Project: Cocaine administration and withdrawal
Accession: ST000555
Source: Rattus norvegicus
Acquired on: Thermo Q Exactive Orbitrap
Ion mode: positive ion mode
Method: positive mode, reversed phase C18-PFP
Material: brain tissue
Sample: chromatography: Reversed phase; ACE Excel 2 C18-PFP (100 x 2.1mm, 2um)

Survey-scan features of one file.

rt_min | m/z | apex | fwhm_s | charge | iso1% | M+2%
2.69 | 391.1 | 6.0e4 | 2 | - | - | -
2.69 | 403.2 | 5.1e4 | 2 | - | - | -
2.69 | 319.9 | 3.5e4 | 2 | - | - | -
2.69 | 474.3 | 2.7e4 | 4 | - | - | -
2.69 | 248.1 | 2.5e4 | 2 | - | - | -
2.69 | 536.8 | 2.4e4 | 5 | - | - | -
2.69 | 566.5 | 2.2e4 | 2 | - | - | -
2.70 | 674.0 | 3.7e4 | 4 | 1 | 52 | -
2.70 | 541.9 | 3.1e4 | 2 | - | - | -
2.70 | 490.3 | 3.0e4 | 3 | - | - | -
2.70 | 539.5 | 2.8e4 | 4 | - | - | -
2.70 | 404.3 | 2.8e4 | 2 | - | - | -
2.70 | 551.0 | 2.6e4 | 3 | - | - | -
2.70 | 692.1 | 2.4e4 | 9 | 1 | 60 | -
2.70 | 588.0 | 9.0e4 | 3 | 1 | 27 | -
2.70 | 392.4 | 5.8e4 | 3 | - | - | -
2.70 | 234.0 | 3.9e4 | 7 | - | - | -
2.70 | 504.8 | 3.1e4 | 5 | - | - | -
2.70 | 672.5 | 2.7e4 | 3 | - | - | -
2.70 | 733.9 | 2.5e4 | 4 | - | - | -
2.70 | 270.2 | 2.4e4 | 2 | - | - | -
2.70 | 471.9 | 2.4e4 | 2 | - | - | -
2.70 | 673.4 | 2.3e4 | 5 | - | - | -
2.70 | 381.2 | 2.2e4 | 2 | - | - | -
2.71 | 529.1 | 6.7e4 | 3 | - | - | -
2.71 | 212.2 | 6.2e4 | 5 | - | - | -
2.71 | 699.9 | 5.8e4 | 4 | 1 | 61 | -
2.71 | 267.2 | 3.9e4 | 2 | - | - | -
2.71 | 273.2 | 2.6e4 | 2 | - | - | -
2.71 | 783.4 | 2.2e4 | 3 | - | - | -
2.71 | 543.0 | 2.2e4 | 2 | - | - | -
2.71 | 770.9 | 6.9e4 | 3 | 1 | 55 | -
2.71 | 787.9 | 2.5e4 | 2 | - | - | -
2.72 | 611.3 | 6.0e4 | 3 | - | - | -
2.72 | 704.8 | 4.5e4 | 3 | - | - | -
2.72 | 894.2 | 3.2e4 | 3 | - | - | -
2.72 | 156.2 | 3.0e4 | 3 | - | - | -
2.72 | 463.1 | 3.0e4 | 3 | - | - | -
2.72 | 747.4 | 3.0e4 | 2 | - | - | -
2.72 | 792.2 | 2.5e4 | 4 | - | - | -
2.72 | 900.7 | 2.2e4 | 3 | - | - | -
2.73 | 722.5 | 6.7e4 | 3 | 1 | 28 | -
2.73 | 593.7 | 6.5e4 | 3 | - | - | -
2.73 | 931.3 | 5.2e4 | 2 | 1 | 40 | -
2.73 | 370.0 | 5.1e4 | 3 | - | - | -
2.73 | 526.1 | 5.0e4 | 3 | - | - | -
2.73 | 348.9 | 4.2e4 | 3 | - | - | -
2.73 | 460.8 | 4.1e4 | 2 | 1 | 26 | -
2.73 | 824.7 | 3.7e4 | 5 | - | - | -
2.73 | 800.9 | 2.9e4 | 4 | - | - | -
2.73 | 854.0 | 2.7e4 | 5 | - | - | -
2.73 | 721.0 | 2.7e4 | 8 | - | - | -
2.73 | 994.5 | 2.5e4 | 2 | - | - | -
2.73 | 623.9 | 2.4e4 | 2 | - | - | -
2.73 | 469.7 | 2.4e4 | 2 | - | - | -
2.73 | 317.0 | 2.2e4 | 1 | - | - | -
2.73 | 350.8 | 1.0e5 | 3 | - | - | -
2.73 | 95.5 | 8.9e4 | 10 | - | - | -
2.73 | 259.7 | 7.9e4 | 2 | - | - | -
2.73 | 349.9 | 7.6e4 | 3 | - | - | -
2.73 | 230.2 | 6.5e4 | 2 | - | - | -
2.73 | 262.1 | 5.1e4 | 2 | - | - | -
2.73 | 932.1 | 4.5e4 | 3 | - | - | -
2.73 | 367.1 | 4.4e4 | 2 | - | - | -
2.73 | 940.1 | 4.3e4 | 2 | - | - | -
2.73 | 351.9 | 4.1e4 | 2 | - | - | -
2.73 | 352.8 | 4.0e4 | 3 | - | - | -
2.73 | 976.1 | 3.5e4 | 2 | - | - | -
2.73 | 331.0 | 3.4e4 | 3 | - | - | -
2.73 | 423.6 | 3.3e4 | 4 | - | - | -
2.73 | 232.2 | 3.3e4 | 6 | - | - | -
2.73 | 881.6 | 3.1e4 | 3 | - | - | -
2.73 | 852.8 | 3.1e4 | 2 | - | - | -
2.73 | 313.0 | 2.9e4 | 3 | - | - | -
2.73 | 754.7 | 2.7e4 | 3 | - | - | -
2.73 | 797.5 | 2.6e4 | 2 | - | - | -
2.73 | 380.2 | 2.6e4 | 5 | - | - | -
2.73 | 538.5 | 2.4e4 | 4 | - | - | -
2.73 | 922.4 | 2.3e4 | 3 | - | - | -
2.73 | 415.8 | 2.2e4 | 2 | - | - | -
2.74 | 350.9 | 1.0e5 | 4 | - | - | -
2.74 | 347.9 | 9.9e4 | 3 | - | - | -
2.74 | 724.2 | 6.1e4 | 2 | 1 | 37 | -
2.74 | 699.4 | 6.0e4 | 3 | - | - | -
2.74 | 343.8 | 4.4e4 | 3 | - | - | -
2.74 | 735.6 | 3.4e4 | 3 | - | - | -
2.74 | 372.0 | 3.1e4 | 2 | - | - | -
2.74 | 734.9 | 2.6e4 | 3 | 1 | 72 | -
2.74 | 640.0 | 2.5e4 | 2 | - | - | -
2.74 | 316.2 | 2.4e4 | 3 | - | - | -
2.75 | 716.3 | 8.3e4 | 3 | 1 | 56 | -
2.75 | 813.4 | 6.4e4 | 3 | - | - | -
2.75 | 919.5 | 3.4e4 | 1 | - | - | -
2.75 | 938.1 | 3.0e4 | 2 | 1 | 47 | -
2.75 | 895.8 | 2.7e4 | 3 | - | - | -
2.75 | 940.6 | 2.5e4 | 3 | - | - | -
2.75 | 511.8 | 2.1e4 | 2 | - | - | -
2.75 | 438.0 | 6.4e4 | 2 | - | - | -
2.75 | 865.5 | 4.9e4 | 2 | - | - | -
2.75 | 899.7 | 3.6e4 | 4 | - | - | -
